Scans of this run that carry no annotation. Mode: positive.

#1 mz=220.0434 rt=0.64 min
136.0572 999
202.1086 586
134.9520 521
186.9305 467
156.0807 456
117.9293 445
146.9681 434
121.0556 413
118.9408 369
145.0107 228
136.0316 163
119.0342 130

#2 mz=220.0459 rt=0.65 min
136.0631 999
119.0350 376
137.0655 354
134.9514 276
101.9530 269
158.9238 269
176.9351 248
136.9886 191
107.8600 71

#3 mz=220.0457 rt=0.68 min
136.0632 999
134.9532 453
161.0562 395
119.0380 345
143.0361 345
203.1095 345
130.0260 309
135.9564 288
132.9380 280
200.1169 237
205.2539 115
149.0803 72

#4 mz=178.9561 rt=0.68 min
101.0022 999
141.9669 400

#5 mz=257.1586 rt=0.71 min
134.9525 999
149.9051 571
97.9951 472
146.0581 417
128.9004 230

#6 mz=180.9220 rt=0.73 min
101.0027 999
100.9327 514
97.9794 371
109.0643 352
116.9484 352

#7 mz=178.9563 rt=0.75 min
101.0053 999
99.4922 568
108.9936 495
116.5119 422
101.4873 403

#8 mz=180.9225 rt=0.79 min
101.0015 999
118.9434 434
97.9636 303

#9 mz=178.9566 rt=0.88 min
101.0018 999
99.0559 614
158.9763 602
103.0006 530

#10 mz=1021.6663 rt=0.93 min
943.9908 999
299.8170 561
103.0691 386
433.4626 333
943.9461 333
443.8292 324
944.9958 315
484.9763 307
945.0387 298
648.7410 289
719.7547 280
741.7101 280
657.7139 254
949.4122 254
962.0255 254
856.8370 245
945.9811 219
915.5435 202
723.1814 175
786.0190 175
900.8010 158
531.8782 123

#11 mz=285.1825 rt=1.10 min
140.3469 999
121.0866 391
214.9254 365
105.3325 313
169.9188 304
121.7028 43

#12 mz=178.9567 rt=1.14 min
101.0037 999
163.0296 489
95.9705 354
141.9455 323

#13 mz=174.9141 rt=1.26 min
138.9512 999
116.0035 515
156.9729 371

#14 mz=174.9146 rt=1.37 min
138.9520 999
119.9590 662
138.9825 505
116.9762 326
156.9575 315

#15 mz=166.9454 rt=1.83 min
138.0088 999
107.5298 596
154.1458 96

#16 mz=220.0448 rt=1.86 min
148.0652 999
136.0600 989
119.0319 780
104.9511 428
148.0251 380
134.9581 323
144.8940 323
115.0003 219
204.8904 105

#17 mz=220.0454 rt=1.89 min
136.0642 999
176.9346 432
151.9296 364
148.0638 310
101.9471 304
186.0806 304
119.0326 257
217.9534 257

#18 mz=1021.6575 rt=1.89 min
943.9836 999
226.9592 398
429.8252 388
752.5981 359
870.6437 349
944.0568 349
854.6389 340
982.3639 271
577.7941 252
773.7104 233
1018.1343 204
533.7817 175
584.7277 165
945.3842 136
845.9973 97
944.1423 97
743.4723 49

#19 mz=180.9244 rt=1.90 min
101.9491 999
101.0048 327
128.9389 215

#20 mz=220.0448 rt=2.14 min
136.0621 999
119.0367 649
148.0549 267
146.0484 224
137.0637 209
111.0226 180
194.8863 173
118.0833 155
134.9579 155
141.0458 155
137.0422 144
109.0518 130
120.0402 130
135.8890 130
125.9952 123
186.9258 123
97.9892 115
203.1065 115
138.8210 108
159.0680 108
186.0723 105
137.1750 36

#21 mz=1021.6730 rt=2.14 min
944.0142 999
101.0047 522
637.9345 477
307.0565 422
517.0121 366
944.8573 366
944.0046 355
944.9647 333
945.0225 300
824.6506 244
891.8355 222
467.8278 211
720.8514 211
715.8531 178
816.5263 55

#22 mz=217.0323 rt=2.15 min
119.0334 999
136.0628 649
142.9240 509
160.0674 370
161.0610 310

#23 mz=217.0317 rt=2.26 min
136.0639 999
119.0369 476
186.9256 265
134.9604 251
136.0330 217

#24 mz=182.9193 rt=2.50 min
136.9769 999
136.9583 954
113.9651 863
97.9695 840

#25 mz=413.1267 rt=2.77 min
225.0563 999
343.3243 999
238.8373 755
341.2402 644
362.8518 621
239.0927 244
265.2562 222
246.8138 111

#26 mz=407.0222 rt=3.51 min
189.1026 999
160.0748 268
146.0611 248
147.0699 236
159.0394 201
191.1142 187
148.0733 172
173.0832 165
144.0543 127
235.9151 118
161.0587 109
297.9326 109
159.0695 105
139.0416 100
274.8909 100
190.1177 98
364.9172 98
128.0658 94
174.0832 94
282.9954 94
188.0679 89
203.9926 89

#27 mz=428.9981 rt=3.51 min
249.8939 999
168.0331 979
408.9425 959
211.0836 900
361.8517 880
333.0037 839
294.8898 779
222.9861 720
339.9804 679
350.8476 679
354.9416 400

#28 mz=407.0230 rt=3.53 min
189.1022 999
146.0603 427
147.0672 393
173.0896 362
189.0558 355
174.0857 337
190.1074 331
182.1244 327
134.0632 276
161.0780 276
232.1214 276
242.0932 251
174.9262 214
203.1151 196
117.0578 189
188.8656 186
188.9203 183
159.0730 172
191.0738 165
213.8795 165
192.1289 159
113.9780 155

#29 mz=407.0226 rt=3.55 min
189.1018 999
146.0607 340
160.0766 270
173.0809 221
147.0659 198
191.1143 198
148.0716 159
131.0524 155
232.1234 138
190.1067 137
174.0838 123
161.0627 116
172.0791 114
135.0666 113
189.0499 111
134.0580 107
181.9149 87
132.0425 86
145.0548 83
190.9224 81
161.0924 78
149.0834 77

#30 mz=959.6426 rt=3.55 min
429.1328 999
604.7823 326
430.1631 311
472.8131 311
685.0928 303
802.8384 296
133.9747 289
655.0945 289
759.0104 289
899.3224 289
509.9631 252
507.8260 222
594.8484 222
591.9928 215
486.1572 192
713.7939 192
825.9646 192
462.0858 163
659.2630 126
353.7348 37

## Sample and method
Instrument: maXis
Study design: Spectral library of NIH Natural Product Library compounds, each acquired as a single pure compound at 10 µM in methanol by LC-MS/MS. There is no biological comparison; the runs serve as reference spectra.
Method: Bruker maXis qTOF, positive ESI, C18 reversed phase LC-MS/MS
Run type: standard
Material: natural product library compound MLS001048954
Dataset: NIH Natural Products Library
